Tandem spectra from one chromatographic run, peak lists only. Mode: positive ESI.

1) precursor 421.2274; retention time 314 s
86.9456 8
130.9770 32
146.9597 56
148.9896 30
167.0029 11
203.0244 19
221.0374 28
321.1343 93
322.1348 20
421.2266 100

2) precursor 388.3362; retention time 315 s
70.0301 3
114.0640 12
130.9796 4
132.0772 65
133.0809 3
148.9890 3
150.0903 9
283.2508 100
284.2538 23
388.3349 17

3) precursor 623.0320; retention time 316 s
331.9446 10
393.9641 23
413.9716 13
415.9661 14
455.9827 16
475.9897 20
477.9848 33
540.0040 100
558.0147 33
623.0321 99

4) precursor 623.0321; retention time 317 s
331.9446 13
393.9642 21
413.9710 16
415.9659 15
455.9830 21
475.9901 23
477.9861 41
540.0042 100
558.0148 33
623.0317 91

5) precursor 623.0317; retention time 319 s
331.9451 12
393.9644 20
413.9713 12
415.9663 14
455.9830 17
475.9897 20
477.9853 39
540.0046 99
558.0150 32
623.0317 100

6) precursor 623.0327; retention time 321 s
393.9636 22
413.9707 13
415.9659 13
455.9846 18
475.9900 20
477.9854 35
540.0043 98
541.0072 12
558.0150 31
623.0318 100

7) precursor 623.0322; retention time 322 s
393.9645 20
413.9714 10
415.9677 10
455.9842 15
475.9901 18
477.9856 33
540.0042 90
541.0081 10
558.0156 29
623.0317 100

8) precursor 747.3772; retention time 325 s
195.0655 3
211.0609 3
371.1556 2
518.2804 2
534.2834 1
537.3043 3
568.2830 4
691.3181 2
730.3798 2
747.3766 100

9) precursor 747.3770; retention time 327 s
194.9856 2
195.0645 3
211.0621 3
371.1613 2
518.2845 2
537.2999 3
568.2834 3
691.3135 2
730.3731 3
747.3765 100

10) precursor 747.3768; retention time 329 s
194.9852 15
195.0620 5
211.0584 10
311.2845 13
510.3462 4
537.2993 5
538.2958 5
603.5345 5
691.3149 5
747.3762 100

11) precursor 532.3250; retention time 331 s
102.0626 8
171.0413 11
311.2836 100
312.2856 15
404.1993 7
421.2249 25
529.3486 10
532.3281 23

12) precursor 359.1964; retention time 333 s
133.0779 16
138.9971 74
140.9931 9
153.0140 47
161.0750 27
162.0834 43
193.0497 9
195.0654 100
196.0683 21
343.1630 22

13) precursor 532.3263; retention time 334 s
102.0622 9
171.0449 8
311.2841 100
312.2881 19
339.2374 5
404.1926 9
408.3382 11
421.2242 13
529.3492 7
532.3282 14

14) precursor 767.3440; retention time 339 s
395.1585 100
396.1614 26
397.1604 7
398.2386 10
413.1670 3
509.4534 9
510.4576 2

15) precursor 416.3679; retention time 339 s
88.0453 5
114.0649 11
119.0585 2
132.0775 96
133.0799 8
150.0895 10
311.2845 100
312.2877 25
313.2889 3
416.3678 20

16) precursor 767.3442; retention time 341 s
395.1584 100
396.1615 24
397.1583 7
398.2391 37
399.2420 7
413.1696 4
509.4540 9
510.4587 2

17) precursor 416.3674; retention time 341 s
70.0326 3
84.0486 3
88.0462 5
114.0643 13
132.0779 93
133.0817 11
150.0893 9
311.2844 100
312.2860 26
416.3673 30

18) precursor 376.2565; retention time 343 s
86.0297 14
117.0432 19
119.0594 59
131.0607 13
145.0779 100
146.0819 15
159.0952 48
160.0976 7
185.1140 10
376.2572 7

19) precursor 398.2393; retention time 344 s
86.0660 1
111.0504 2
121.0744 2
134.0327 1
246.9708 3
311.2823 2
396.1618 4
396.2253 2
398.2385 100

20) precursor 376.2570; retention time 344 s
86.0297 18
117.0439 25
119.0596 77
120.0627 12
131.0619 13
145.0781 100
146.0831 13
159.0950 50
160.0973 10
376.2542 12

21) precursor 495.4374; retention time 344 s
123.0908 8
132.0774 55
150.0908 47
212.0425 58
230.0542 100
231.0588 8
311.2837 55
312.2853 8
416.3652 14
495.4379 20

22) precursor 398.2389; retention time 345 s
131.0605 4
154.9163 4
172.9305 4
174.9953 4
396.1684 5
396.2249 3
398.2385 100

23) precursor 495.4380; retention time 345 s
95.0558 11
114.0651 9
123.0893 9
132.0776 81
150.0909 72
212.0410 92
230.0533 100
311.2853 76
416.3707 10
495.4375 24

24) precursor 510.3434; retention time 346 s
95.0564 6
109.0750 9
234.0530 100
235.0571 18
252.0650 34
256.2462 16
283.2506 9
311.2853 36
312.2914 18
327.1286 24

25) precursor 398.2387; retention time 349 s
154.9177 9
207.0842 5
210.9531 7
246.9753 5
299.2488 5
311.2848 18
398.2391 100

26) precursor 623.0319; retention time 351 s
331.9448 12
393.9645 23
413.9712 13
415.9674 14
455.9838 20
475.9894 23
477.9857 36
540.0043 100
558.0159 32
623.0314 93

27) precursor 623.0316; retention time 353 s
331.9446 13
393.9640 23
413.9710 14
415.9672 15
455.9826 21
475.9897 25
477.9858 39
540.0044 100
558.0156 33
623.0321 94

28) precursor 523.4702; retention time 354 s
81.0372 12
83.0545 14
85.0693 17
95.0560 36
109.0734 27
123.0934 17
311.2887 22
325.2992 12
521.4513 14
523.4693 100

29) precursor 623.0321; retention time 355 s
331.9444 13
393.9637 24
413.9712 14
415.9645 15
455.9830 19
475.9898 23
477.9859 40
540.0044 100
558.0151 34
623.0317 97

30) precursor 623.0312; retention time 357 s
331.9444 12
393.9641 22
413.9701 15
415.9678 13
455.9821 19
475.9893 19
477.9850 36
540.0037 97
558.0150 34
623.0312 100

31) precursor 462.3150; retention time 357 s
149.1092 1
220.0430 1
299.0523 1
333.1596 1
350.1851 13
351.1884 3
352.1974 2
381.2919 1
459.3473 1
462.3145 100

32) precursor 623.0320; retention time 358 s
393.9645 21
413.9721 12
415.9652 12
455.9832 18
475.9888 22
477.9864 36
540.0037 100
541.0084 11
558.0145 31
623.0317 99

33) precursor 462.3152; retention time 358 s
238.0516 1
350.1850 11
351.1895 2
352.2010 2
459.3509 1
462.3147 100

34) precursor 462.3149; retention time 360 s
220.0436 1
225.0236 1
299.0468 1
300.0479 1
350.1851 13
351.1884 3
352.1979 1
459.3515 1
460.2985 1
462.3149 100

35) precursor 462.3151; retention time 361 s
238.0541 1
333.1555 1
350.1860 15
351.1959 1
352.2011 2
459.3033 1
459.3477 1
460.3550 1
462.3139 100

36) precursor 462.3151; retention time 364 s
350.1850 10
459.3003 5
460.3134 2
462.3150 100

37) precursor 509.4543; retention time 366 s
81.0379 23
85.0702 14
95.0557 51
97.0727 11
109.0737 19
123.0916 23
137.1095 10
256.2513 15
283.2526 17
509.4534 100

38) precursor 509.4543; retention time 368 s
81.0378 26
85.0718 17
95.0558 31
109.0742 24
123.0910 20
137.1083 19
151.1244 12
256.2498 20
283.2477 18
509.4524 100

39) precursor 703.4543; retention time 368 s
176.9744 2
194.9850 100
195.9866 3
509.4545 16
510.4557 7
531.4373 4
535.4706 4
703.4527 11

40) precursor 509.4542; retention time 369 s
71.0521 14
81.0392 21
85.0695 18
95.0562 46
97.0724 19
109.0726 21
111.0911 22
123.0915 25
283.2499 15
509.4513 100

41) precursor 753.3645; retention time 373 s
194.9854 1
558.2750 2
751.4450 1
753.3638 100

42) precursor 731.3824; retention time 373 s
194.9843 11
211.0624 2
520.2959 6
521.3041 2
675.3167 4
676.3246 2
714.3806 6
715.3826 3
729.4641 1
731.3823 100

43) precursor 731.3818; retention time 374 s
194.9838 14
195.0675 2
520.2980 7
521.3022 2
535.4682 2
675.3200 4
714.3792 6
715.3849 3
729.4720 2
731.3817 100

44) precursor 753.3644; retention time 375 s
194.9849 1
198.9592 1
509.4542 1
523.4680 1
558.2759 2
751.4567 2
753.3645 100

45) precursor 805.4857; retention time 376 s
283.0065 100
284.0116 7
301.0203 2
401.1996 3
523.4697 16
524.4727 6
525.4749 2
545.4525 3
802.5555 2
805.4873 15

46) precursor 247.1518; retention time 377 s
98.0316 4
107.0322 11
120.0542 20
124.0612 100
125.0637 6
148.0653 21
154.0511 12
165.0925 5
189.0989 5

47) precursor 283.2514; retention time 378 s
81.0390 52
88.0448 67
93.0407 97
95.0564 56
97.0719 87
102.0629 100
109.0725 84
116.0815 52
121.0756 82
135.0918 84

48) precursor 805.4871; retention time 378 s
283.0067 100
284.0084 7
523.4694 20
524.4754 6
525.4780 2
545.4526 3
805.4853 18

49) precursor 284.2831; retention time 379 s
81.0385 3
83.0547 4
88.0452 8
95.0570 2
97.0363 3
97.0733 3
102.0632 10
107.0570 3
116.0803 4
284.2836 100

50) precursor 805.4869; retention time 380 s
283.0070 100
284.0083 7
285.0104 2
401.1987 2
523.4702 18
524.4717 9
545.4512 2
739.4521 2
805.4869 15

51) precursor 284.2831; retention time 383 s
71.0510 1
74.0256 1
88.0455 11
102.0622 4
116.0809 2
130.0980 1
240.2558 2
284.2828 100

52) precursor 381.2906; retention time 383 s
97.0735 6
379.1682 5
379.3137 100
381.2899 12

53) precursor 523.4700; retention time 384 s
81.0385 15
85.0709 11
95.0558 33
97.0722 10
109.0739 24
111.0892 11
123.0913 17
137.1088 17
151.1272 11
523.4689 100

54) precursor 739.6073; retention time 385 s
194.9864 14
198.9558 70
216.9673 12
341.2595 87
342.2617 20
369.2934 13
381.2917 100
382.2925 19
509.4569 12
567.4926 11

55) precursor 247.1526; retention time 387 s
107.0315 19
120.0540 13
124.0607 100
125.0671 6
148.0638 38
154.0530 13
165.0926 11
166.0941 4

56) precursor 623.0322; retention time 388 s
331.9443 10
393.9648 20
413.9714 12
415.9667 11
455.9836 17
475.9906 19
477.9852 34
540.0031 96
558.0159 30
623.0314 100

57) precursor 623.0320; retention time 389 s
331.9445 12
393.9644 22
413.9713 14
415.9679 14
455.9825 21
475.9906 21
477.9863 36
540.0042 99
558.0151 32
623.0309 100

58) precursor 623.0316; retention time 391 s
331.9450 10
393.9648 19
413.9713 13
415.9666 14
455.9824 17
475.9892 22
477.9852 35
540.0041 100
558.0153 29
623.0314 96

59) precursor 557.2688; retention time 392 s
223.0459 6
263.1274 10
283.2542 11
360.1838 7
555.1840 6
555.3939 5
557.2678 100

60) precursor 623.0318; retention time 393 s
331.9435 11
393.9644 23
413.9695 12
415.9661 13
455.9821 18
475.9905 20
477.9854 37
540.0038 100
558.0154 32
623.0310 100

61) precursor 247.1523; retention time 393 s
70.0295 4
103.0273 4
107.0326 8
120.0556 10
124.0611 100
125.0630 5
148.0650 22
154.0513 10
165.0935 7

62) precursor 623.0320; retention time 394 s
331.9449 11
393.9645 19
413.9705 12
415.9666 11
455.9821 16
475.9892 18
477.9860 34
540.0045 89
558.0146 30
623.0315 100

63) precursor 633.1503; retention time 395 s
223.0480 8
285.0001 3
286.9966 4
299.0499 4
300.0529 4
355.0612 5
356.0608 6
357.0606 15
358.0599 4
633.1500 100

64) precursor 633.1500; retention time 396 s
223.0478 7
225.0271 6
284.9967 6
299.0509 5
300.0532 5
301.0515 5
355.0633 8
356.0618 9
357.0593 16
633.1489 100

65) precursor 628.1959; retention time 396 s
223.0476 39
225.0279 23
284.9991 34
299.0497 52
300.0518 12
355.0619 100
356.0610 32
357.0580 18
359.0197 23
625.0354 13

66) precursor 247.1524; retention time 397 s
98.0302 4
107.0332 16
120.0547 13
124.0617 100
125.0630 4
148.0635 30
154.0509 8
165.0917 12
189.0955 4

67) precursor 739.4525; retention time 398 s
198.9559 75
216.9698 15
287.1838 6
341.2605 27
342.2665 7
369.2893 7
423.1830 6
475.2389 6
497.2223 10
739.4510 100

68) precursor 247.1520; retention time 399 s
83.0295 5
107.0337 6
120.0550 10
124.0615 100
125.0662 4
148.0644 28
154.0527 7
165.0921 7

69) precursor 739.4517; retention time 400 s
194.9857 6
198.9563 87
216.9675 12
299.2446 6
341.2593 23
369.2892 6
475.2357 7
497.2236 6
737.4363 5
739.4519 100

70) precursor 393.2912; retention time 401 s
149.0001 9
177.0693 6
281.1603 9
391.1916 4
391.2729 15
393.2901 100

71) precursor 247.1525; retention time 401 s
83.0297 6
98.0310 6
107.0331 5
120.0524 7
121.0567 3
124.0616 100
125.0648 6
148.0634 24
154.0536 6
165.0916 12

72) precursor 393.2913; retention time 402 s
135.0952 5
149.0012 56
150.0021 5
167.0122 6
391.2738 49
393.2892 100

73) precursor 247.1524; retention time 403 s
65.9998 3
107.0325 11
120.0547 7
124.0614 100
125.0662 4
148.0646 32
154.0519 11
165.0915 13
172.0908 4
189.0901 3

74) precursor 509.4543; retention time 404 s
81.0392 21
85.0698 24
95.0568 51
109.0733 27
123.0912 40
137.1091 17
211.1879 17
256.2492 35
283.2532 53
509.4540 100

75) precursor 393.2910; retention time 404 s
109.0740 5
121.0024 5
149.0002 100
150.0048 11
391.1887 8
391.2773 19
393.2899 40

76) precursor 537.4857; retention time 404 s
81.0384 15
95.0563 28
109.0749 16
123.0898 16
256.2498 28
311.2841 23
495.2975 100
496.2971 23
535.4714 26
537.4877 42

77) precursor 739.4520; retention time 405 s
176.9726 4
194.9859 6
198.9563 84
216.9668 12
287.1827 6
341.2594 19
342.2624 5
475.2386 8
497.2243 8
739.4512 100

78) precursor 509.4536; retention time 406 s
71.0520 10
81.0387 15
95.0557 31
109.0736 31
111.0886 10
123.0918 27
137.1090 13
256.2486 40
283.2509 29
509.4529 100

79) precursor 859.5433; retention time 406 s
123.0922 1
162.0561 1
523.4724 3
524.4706 1
537.4812 1
739.4538 3
740.4637 1
857.5106 1
857.5561 1
859.5430 100

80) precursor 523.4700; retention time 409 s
81.0390 10
83.0543 8
85.0707 11
95.0565 35
97.0719 9
109.0739 25
123.0916 18
137.1091 17
151.1265 8
523.4695 100

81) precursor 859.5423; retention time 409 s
177.0926 1
198.9570 1
523.4752 2
524.4761 1
697.4826 1
725.4351 1
739.4500 2
740.4673 1
857.2059 1
859.5428 100

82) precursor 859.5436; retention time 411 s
523.4697 2
725.4449 1
739.4498 2
740.4509 1
857.1853 1
857.5898 1
859.5421 100

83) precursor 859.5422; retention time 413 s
198.9566 2
471.2295 1
523.4738 6
524.4655 2
725.4398 2
739.4533 3
740.4533 2
857.1912 3
857.5933 2
859.5426 100

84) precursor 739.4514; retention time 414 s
194.9832 4
198.9564 68
216.9677 10
287.1851 6
299.2466 6
341.2595 15
342.2604 5
475.2401 7
497.2191 8
739.4523 100

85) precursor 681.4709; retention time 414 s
95.0564 7
109.0736 5
111.0896 4
123.0912 6
137.1090 5
285.2302 7
299.2471 8
509.4530 100
510.4568 42
511.4574 7

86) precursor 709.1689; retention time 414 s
299.2465 4
523.4698 18
524.4746 4
535.4700 20
536.4756 7
537.4843 32
538.4893 13
539.4930 3
707.1702 100
709.1688 44

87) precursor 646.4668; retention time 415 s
194.9844 2
422.2079 1
517.3033 1
534.3387 10
535.3394 4
536.3598 2
643.4470 1
643.4838 1
644.4498 1
646.4655 100

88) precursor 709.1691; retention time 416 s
299.2471 3
523.4688 18
524.4736 7
535.4691 14
536.4747 7
537.4857 27
538.4874 13
663.4552 3
707.1703 100
709.1697 41

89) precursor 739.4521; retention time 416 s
194.9846 6
198.9565 74
216.9661 9
287.1840 6
299.2470 6
341.2585 15
475.2384 8
497.2223 8
523.4675 5
739.4509 100

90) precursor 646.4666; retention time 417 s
194.9843 1
404.1978 1
422.2108 1
523.4610 1
534.3381 8
535.3413 3
536.3456 1
643.5121 1
644.4376 1
646.4655 100

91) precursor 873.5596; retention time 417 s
194.9830 2
509.4534 1
739.4568 1
740.4450 1
873.5578 100

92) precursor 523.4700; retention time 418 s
81.0380 16
83.0548 10
85.0707 16
95.0566 44
109.0739 33
111.0891 11
123.0911 16
137.1072 14
151.1256 11
523.4691 100

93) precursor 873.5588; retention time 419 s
194.9849 1
739.4465 1
873.5586 100

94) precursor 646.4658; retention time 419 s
194.9855 1
404.1948 1
422.2134 1
517.3134 1
534.3370 10
535.3412 4
536.3477 2
643.4919 1
646.4651 100

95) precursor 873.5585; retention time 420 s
194.9864 2
509.4504 1
703.4595 1
711.5083 1
739.4492 2
740.4537 1
873.5584 100

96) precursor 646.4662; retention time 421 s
123.0159 1
194.9835 1
422.2152 1
517.3072 1
523.4713 1
534.3385 9
535.3387 4
536.3569 2
643.4552 1
646.4664 100

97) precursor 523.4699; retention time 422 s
81.0384 19
83.0552 12
85.0708 10
95.0563 39
97.0726 10
109.0740 32
123.0909 21
137.1089 16
151.1247 9
523.4702 100

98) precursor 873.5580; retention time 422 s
194.9828 2
703.4531 1
739.4552 1
873.5575 100

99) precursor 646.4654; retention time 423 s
95.0579 1
194.9835 2
453.3875 1
517.3115 1
523.4652 2
534.3396 8
535.3439 3
643.4365 1
643.5239 1
646.4651 100

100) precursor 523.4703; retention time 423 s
81.0385 19
83.0543 12
85.0708 12
95.0561 41
97.0718 13
109.0742 31
111.0898 14
123.0911 21
137.1088 19
523.4701 100

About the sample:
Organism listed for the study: Skin microbe isolates
MS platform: impact HD
Sample: material: culture extract of skin isolate; extract: SPE HLB, 100% MeOH elution; medium: TSB; setting: human skin isolate
Project: Human Skin Microbiome Isolates
Repository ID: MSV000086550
